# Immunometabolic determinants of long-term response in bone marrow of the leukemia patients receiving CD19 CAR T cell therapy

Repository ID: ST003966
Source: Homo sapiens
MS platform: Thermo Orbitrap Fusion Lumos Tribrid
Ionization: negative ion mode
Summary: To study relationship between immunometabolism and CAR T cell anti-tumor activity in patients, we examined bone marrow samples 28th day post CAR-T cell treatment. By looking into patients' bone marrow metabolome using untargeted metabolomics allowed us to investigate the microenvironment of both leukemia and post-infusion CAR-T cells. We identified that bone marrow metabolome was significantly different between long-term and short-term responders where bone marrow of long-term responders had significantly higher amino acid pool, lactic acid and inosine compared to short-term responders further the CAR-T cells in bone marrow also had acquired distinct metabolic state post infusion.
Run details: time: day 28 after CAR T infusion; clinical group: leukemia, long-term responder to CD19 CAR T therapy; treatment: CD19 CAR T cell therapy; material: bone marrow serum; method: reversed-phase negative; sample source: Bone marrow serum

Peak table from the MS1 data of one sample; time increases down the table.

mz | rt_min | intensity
571.0408 | 9.40 | 4.2e5
551.0152 | 9.40 | 4.0e5
506.9892 | 9.40 | 3.4e5
575.0536 | 9.40 | 3.0e5
447.0457 | 9.40 | 2.9e5
609.0387 | 9.40 | 2.8e5
457.0493 | 9.40 | 2.4e5
205.0091 | 9.40 | 2.4e5
439.0205 | 9.41 | 8.1e5
523.0402 | 9.41 | 4.9e5
547.0416 | 9.41 | 3.4e5
585.0185 | 9.43 | 4.8e5
412.9864 | 9.43 | 4.7e5
524.9989 | 9.43 | 4.4e5
494.9893 | 9.43 | 3.6e5
460.9868 | 9.43 | 3.6e5
190.9283 | 9.43 | 3.4e5
591.0279 | 9.43 | 3.1e5
188.9979 | 9.43 | 2.6e5
432.9926 | 9.44 | 8.0e5
483.0274 | 9.44 | 6.1e5
494.3254 | 9.44 | 5.5e5
515.0336 | 9.44 | 4.9e5
473.0431 | 9.44 | 3.8e5
143.0714 | 9.44 | 2.8e5
599.0349 | 9.45 | 3.8e5
548.9991 | 9.45 | 2.9e5
146.9386 | 9.45 | 2.3e5
299.2231 | 9.46 | 4.0e5
426.9834 | 9.46 | 2.4e5
497.0427 | 9.47 | 3.5e5
557.0438 | 9.47 | 2.5e5
452.9986 | 9.48 | 9.0e5
511.0207 | 9.48 | 8.1e5
531.0271 | 9.48 | 7.3e5
465.0368 | 9.48 | 4.3e5
129.9363 | 9.48 | 3.8e5
492.9926 | 9.48 | 3.5e5
236.9793 | 9.48 | 2.7e5
455.0336 | 9.49 | 4.7e5
529.0677 | 9.49 | 2.6e5
484.9866 | 9.49 | 2.4e5
583.0217 | 9.49 | 2.3e5
309.2074 | 9.50 | 7.5e5
438.9831 | 9.50 | 3.2e5
557.0051 | 9.50 | 3.2e5
575.0346 | 9.50 | 3.1e5
557.0627 | 9.50 | 2.9e5
285.2071 | 9.51 | 9.5e5
531.0467 | 9.51 | 3.8e5
243.0056 | 9.51 | 2.4e5
246.9814 | 9.51 | 2.4e5
457.0114 | 9.52 | 8.4e5
503.0337 | 9.52 | 4.8e5
504.9926 | 9.52 | 3.5e5
450.9831 | 9.53 | 3.9e5
463.3070 | 9.54 | 4.6e5
507.0458 | 9.54 | 3.2e5
472.9861 | 9.54 | 2.7e5
339.2000 | 9.55 | 5.4e5
313.2387 | 9.55 | 2.6e5
462.9831 | 9.56 | 2.5e5
527.3554 | 9.59 | 3.3e5
474.2629 | 9.60 | 1.1e6
371.1897 | 9.60 | 1.1e6
458.9893 | 9.60 | 4.4e5
553.0310 | 9.60 | 4.2e5
525.0559 | 9.60 | 4.0e5
466.3304 | 9.60 | 3.9e5
535.0401 | 9.60 | 3.4e5
541.0506 | 9.60 | 3.3e5
306.9823 | 9.60 | 2.9e5
545.0431 | 9.61 | 4.4e5
422.9899 | 9.61 | 4.2e5
526.9957 | 9.61 | 3.6e5
573.0183 | 9.61 | 3.6e5
426.9829 | 9.61 | 3.5e5
518.9894 | 9.61 | 2.8e5
775.5969 | 9.61 | 2.5e5
482.9891 | 9.62 | 4.5e5
571.0210 | 9.62 | 4.0e5
527.0522 | 9.62 | 4.0e5
553.0501 | 9.62 | 2.9e5
414.9830 | 9.62 | 2.9e5
129.0557 | 9.62 | 2.7e5
378.9824 | 9.62 | 2.6e5
265.0101 | 9.62 | 2.5e5
470.9891 | 9.63 | 4.9e5
547.0402 | 9.63 | 3.0e5
487.0020 | 9.64 | 6.8e5
178.2963 | 9.64 | 6.6e5
521.0242 | 9.64 | 6.0e5
502.9954 | 9.64 | 5.0e5
514.9955 | 9.64 | 4.0e5
563.0533 | 9.64 | 3.4e5
617.0255 | 9.64 | 2.5e5
564.3307 | 9.64 | 2.4e5
512.2996 | 9.65 | 4.6e5
573.0374 | 9.65 | 3.4e5
875.4935 | 9.65 | 2.6e5
747.5664 | 9.66 | 6.4e5
533.0243 | 9.66 | 5.3e5
607.0217 | 9.66 | 2.5e5
526.3516 | 9.67 | 1.0e6
242.9866 | 9.67 | 6.8e5
547.0019 | 9.67 | 3.9e5
390.9827 | 9.67 | 3.5e5
366.9825 | 9.67 | 2.9e5
545.0624 | 9.67 | 2.8e5
565.0312 | 9.68 | 3.7e5
245.1030 | 9.68 | 2.6e5
557.0434 | 9.68 | 2.4e5
197.0031 | 9.69 | 2.5e5
277.1443 | 9.70 | 4.6e5
581.0442 | 9.70 | 4.3e5
121.0444 | 9.70 | 2.8e5
313.2387 | 9.70 | 2.8e5
472.9857 | 9.70 | 2.8e5
526.2940 | 9.72 | 4.8e5
294.9823 | 9.72 | 3.8e5
575.0534 | 9.72 | 3.3e5
218.9884 | 9.72 | 2.5e5
583.0212 | 9.73 | 2.8e5
617.0252 | 9.73 | 2.6e5
569.0440 | 9.73 | 2.6e5
559.0018 | 9.74 | 2.3e5
173.9262 | 9.75 | 2.8e5
775.5973 | 9.75 | 2.8e5
643.0407 | 9.75 | 2.4e5
231.9317 | 9.76 | 5.2e5
285.2071 | 9.76 | 4.2e5
609.0383 | 9.76 | 3.0e5
205.0092 | 9.76 | 2.5e5
528.2639 | 9.77 | 1.0e6
502.2939 | 9.77 | 5.9e5
372.1429 | 9.77 | 4.3e5
579.0081 | 9.77 | 3.4e5
529.0674 | 9.77 | 2.8e5
475.3067 | 9.78 | 9.6e5
591.0478 | 9.78 | 2.4e5
283.0796 | 9.79 | 9.6e5
551.3051 | 9.79 | 6.9e5
480.9711 | 9.79 | 2.6e5
265.0102 | 9.80 | 2.6e5
593.0245 | 9.81 | 2.7e5
587.0348 | 9.82 | 2.9e5
474.9630 | 9.84 | 3.3e5
206.9883 | 9.84 | 2.3e5
568.2658 | 9.85 | 1.0e6
178.2969 | 9.85 | 6.7e5
600.2044 | 9.85 | 4.7e5
342.9828 | 9.85 | 2.9e5
565.0305 | 9.85 | 2.8e5
553.0500 | 9.85 | 2.6e5
539.3188 | 9.85 | 2.6e5
383.2802 | 9.86 | 4.3e5
492.3462 | 9.88 | 2.8e5
215.0924 | 9.88 | 2.5e5
621.0382 | 9.88 | 2.1e5
579.2027 | 9.89 | 9.5e5
279.2328 | 9.89 | 7.6e5
578.2041 | 9.89 | 7.5e5
129.0557 | 9.89 | 2.3e5
481.3536 | 9.91 | 8.2e5
719.5353 | 9.91 | 6.2e5
327.2543 | 9.92 | 3.2e5
555.0465 | 9.92 | 2.9e5
575.0341 | 9.92 | 2.8e5
465.0364 | 9.92 | 2.4e5
579.0083 | 9.92 | 2.3e5
459.0467 | 9.92 | 2.3e5
771.5738 | 9.93 | 2.5e5
329.9017 | 9.93 | 2.1e5
552.3675 | 9.94 | 8.4e5
541.0503 | 9.94 | 2.4e5
839.6004 | 9.94 | 3.5e5
173.9262 | 9.94 | 3.0e5
811.5693 | 9.94 | 2.6e5
453.0366 | 9.94 | 2.2e5
517.2445 | 9.95 | 5.7e5
874.4910 | 9.95 | 5.2e5
633.0368 | 9.95 | 2.7e5
870.5482 | 9.96 | 8.7e5
609.0383 | 9.96 | 3.0e5
328.9040 | 9.96 | 2.5e5
260.9161 | 9.96 | 2.4e5
186.9988 | 9.96 | 2.1e5
816.5766 | 9.97 | 3.6e5
313.2388 | 9.98 | 6.5e5
744.5531 | 9.98 | 6.5e5
475.0399 | 9.98 | 2.4e5
606.3033 | 9.99 | 3.5e5
625.0504 | 9.99 | 3.0e5
769.5583 | 9.99 | 2.9e5
257.0038 | 9.99 | 2.7e5
778.5574 | 9.99 | 2.7e5
531.0466 | 9.99 | 2.2e5
116.9957 | 9.99 | 2.1e5
559.0022 | 10.00 | 2.7e5
245.0034 | 10.00 | 2.5e5
297.2437 | 10.01 | 7.7e5
102.9335 | 10.02 | 6.3e5
325.2386 | 10.02 | 3.5e5
349.2384 | 10.02 | 3.4e5
639.0285 | 10.02 | 2.5e5
814.5955 | 10.02 | 2.3e5
492.9924 | 10.02 | 2.2e5
879.5955 | 10.03 | 4.1e5
953.4997 | 10.04 | 2.6e5
552.3099 | 10.05 | 1.1e6
792.5323 | 10.05 | 7.9e5
777.5489 | 10.05 | 6.2e5
880.6059 | 10.05 | 5.5e5
871.5516 | 10.05 | 4.9e5
766.5398 | 10.05 | 3.6e5
651.0271 | 10.05 | 2.9e5
794.5353 | 10.05 | 2.8e5
375.0258 | 10.05 | 2.4e5
818.5475 | 10.05 | 2.3e5
206.9884 | 10.05 | 2.0e5
452.2787 | 10.06 | 6.1e5
483.3693 | 10.06 | 4.1e5
896.5633 | 10.06 | 3.3e5
810.5661 | 10.07 | 4.6e5
950.4916 | 10.07 | 4.5e5
503.0340 | 10.07 | 2.6e5
852.5761 | 10.08 | 1.2e6
776.5455 | 10.08 | 1.1e6
251.0958 | 10.08 | 5.6e5
770.5701 | 10.08 | 4.8e5
952.4937 | 10.08 | 4.6e5
369.1648 | 10.08 | 3.5e5
521.0437 | 10.08 | 3.0e5
453.3228 | 10.08 | 2.8e5
898.5776 | 10.08 | 2.8e5
812.5811 | 10.09 | 6.2e5
285.1260 | 10.09 | 4.4e5
132.8678 | 10.09 | 2.1e5
743.5433 | 10.10 | 9.9e5
148.9188 | 10.10 | 4.1e5
435.1463 | 10.10 | 3.8e5
597.3052 | 10.10 | 3.4e5
557.0051 | 10.10 | 2.5e5
342.8552 | 10.11 | 8.6e5
632.3191 | 10.11 | 3.2e5
188.9978 | 10.11 | 2.5e5
277.0097 | 10.11 | 2.0e5
621.0379 | 10.12 | 2.7e5
343.1401 | 10.12 | 2.0e5
319.2645 | 10.13 | 4.7e5
363.2542 | 10.13 | 4.4e5
192.9894 | 10.13 | 2.8e5
340.9851 | 10.14 | 2.8e5
579.0081 | 10.14 | 2.5e5
129.0557 | 10.14 | 2.2e5
205.0092 | 10.14 | 2.1e5
492.9924 | 10.14 | 2.0e5
578.3024 | 10.15 | 7.6e5
656.3189 | 10.15 | 7.1e5
838.5967 | 10.15 | 5.9e5
736.2622 | 10.15 | 5.0e5
660.2619 | 10.15 | 4.8e5
737.2619 | 10.15 | 4.3e5
793.5359 | 10.15 | 3.6e5
551.0146 | 10.15 | 2.8e5
581.0051 | 10.15 | 2.5e5
788.5821 | 10.15 | 2.0e5
173.0030 | 10.15 | 2.0e5
339.2541 | 10.16 | 6.1e5
609.0178 | 10.16 | 2.8e5
593.0246 | 10.16 | 2.4e5
395.0330 | 10.16 | 2.1e5
878.5920 | 10.17 | 6.5e5
424.9869 | 10.17 | 2.5e5
531.0468 | 10.17 | 2.4e5
541.0507 | 10.17 | 2.2e5
627.0287 | 10.17 | 2.1e5
832.5990 | 10.18 | 9.4e5
617.0251 | 10.18 | 3.0e5
524.9989 | 10.18 | 2.2e5
328.9859 | 10.18 | 2.0e5
391.8399 | 10.19 | 6.3e5
194.9243 | 10.19 | 4.7e5
520.2658 | 10.20 | 4.3e5
597.0556 | 10.20 | 3.1e5
216.9895 | 10.20 | 2.6e5
265.0102 | 10.21 | 2.3e5
103.9314 | 10.21 | 2.2e5
341.8574 | 10.22 | 9.7e5
146.9234 | 10.22 | 9.1e5
340.8595 | 10.22 | 5.6e5
393.8356 | 10.22 | 3.1e5
775.5970 | 10.22 | 2.2e5
192.9288 | 10.23 | 1.1e6
951.4912 | 10.23 | 6.1e5
443.0335 | 10.23 | 2.3e5
439.3434 | 10.24 | 3.8e5
206.9883 | 10.24 | 2.8e5
639.0278 | 10.24 | 2.7e5
771.5739 | 10.24 | 2.4e5
365.2697 | 10.25 | 7.4e5
514.9956 | 10.26 | 2.6e5
422.9901 | 10.26 | 2.2e5
581.0443 | 10.26 | 2.1e5
769.5583 | 10.27 | 2.5e5
325.1846 | 10.27 | 2.1e5
293.1793 | 10.27 | 3.9e5
395.0328 | 10.27 | 2.4e5
553.0315 | 10.27 | 2.1e5
636.2619 | 10.28 | 1.2e6
1321.8931 | 10.28 | 3.5e5
599.0144 | 10.28 | 2.7e5
647.0161 | 10.28 | 2.3e5
412.9869 | 10.28 | 2.3e5
531.0468 | 10.28 | 2.1e5
526.3153 | 10.29 | 8.0e5
279.2328 | 10.29 | 5.8e5
768.5551 | 10.29 | 5.7e5
667.2551 | 10.29 | 5.6e5
664.2569 | 10.29 | 3.8e5
734.2441 | 10.29 | 2.9e5
525.0371 | 10.29 | 2.6e5
559.0021 | 10.29 | 2.5e5
666.2576 | 10.29 | 2.3e5
448.9868 | 10.29 | 2.3e5
575.0345 | 10.29 | 1.9e5
312.1722 | 10.30 | 6.4e5
735.2428 | 10.30 | 4.2e5
466.2941 | 10.30 | 2.7e5
535.4007 | 10.31 | 6.2e5
597.0556 | 10.32 | 2.9e5
437.3277 | 10.33 | 3.4e5
614.3470 | 10.34 | 8.1e5
546.2818 | 10.34 | 4.8e5
579.0081 | 10.34 | 2.1e5
489.3586 | 10.35 | 3.8e5
145.9236 | 10.35 | 2.8e5
436.9868 | 10.35 | 2.4e5
366.9829 | 10.35 | 2.4e5
192.9894 | 10.35 | 2.3e5
116.9957 | 10.35 | 2.2e5
193.9267 | 10.36 | 1.2e6
479.3381 | 10.36 | 6.3e5
377.2697 | 10.36 | 4.5e5
157.0507 | 10.36 | 2.3e5
343.8531 | 10.37 | 3.9e5
345.8343 | 10.37 | 3.1e5
526.9961 | 10.37 | 2.3e5
239.0926 | 10.38 | 7.7e5
389.2698 | 10.38 | 5.6e5
470.9892 | 10.38 | 2.1e5
609.0177 | 10.38 | 2.1e5
505.3538 | 10.39 | 6.4e5
872.5600 | 10.39 | 2.7e5
778.5577 | 10.39 | 2.4e5
129.0557 | 10.39 | 2.0e5
771.5739 | 10.41 | 2.1e5
285.0163 | 10.41 | 2.0e5
481.3537 | 10.42 | 1.1e6
510.3471 | 10.42 | 2.9e5
257.0042 | 10.42 | 2.6e5
425.3278 | 10.43 | 3.2e5
436.2837 | 10.44 | 8.7e5
717.2929 | 10.44 | 5.2e5
716.2937 | 10.44 | 4.7e5
714.5087 | 10.44 | 3.2e5
639.0287 | 10.44 | 2.8e5
395.0331 | 10.44 | 2.5e5
551.0151 | 10.44 | 2.3e5
593.0244 | 10.44 | 2.3e5
346.8322 | 10.44 | 2.2e5
147.9212 | 10.45 | 1.2e6
149.9369 | 10.45 | 1.2e6
558.3335 | 10.45 | 6.1e5
461.3277 | 10.45 | 4.7e5
640.2932 | 10.45 | 3.9e5
617.0249 | 10.45 | 3.1e5
953.4999 | 10.45 | 2.7e5
439.0397 | 10.45 | 1.8e5
443.0335 | 10.46 | 2.8e5
325.1845 | 10.46 | 2.4e5
457.3540 | 10.47 | 5.9e5
590.3469 | 10.47 | 3.0e5
341.2697 | 10.48 | 6.3e5
636.3503 | 10.49 | 6.5e5
369.3010 | 10.49 | 4.9e5
372.1429 | 10.49 | 3.2e5
718.2921 | 10.49 | 3.1e5
154.9926 | 10.49 | 2.4e5
515.0337 | 10.49 | 2.4e5
482.9896 | 10.49 | 2.3e5
507.3691 | 10.50 | 3.8e5
148.9390 | 10.50 | 3.3e5
441.0365 | 10.51 | 2.5e5
550.9955 | 10.51 | 2.2e5
516.9930 | 10.51 | 1.8e5
392.8379 | 10.52 | 5.1e5
412.9869 | 10.52 | 2.5e5
637.3537 | 10.52 | 2.4e5
319.2646 | 10.53 | 5.3e5
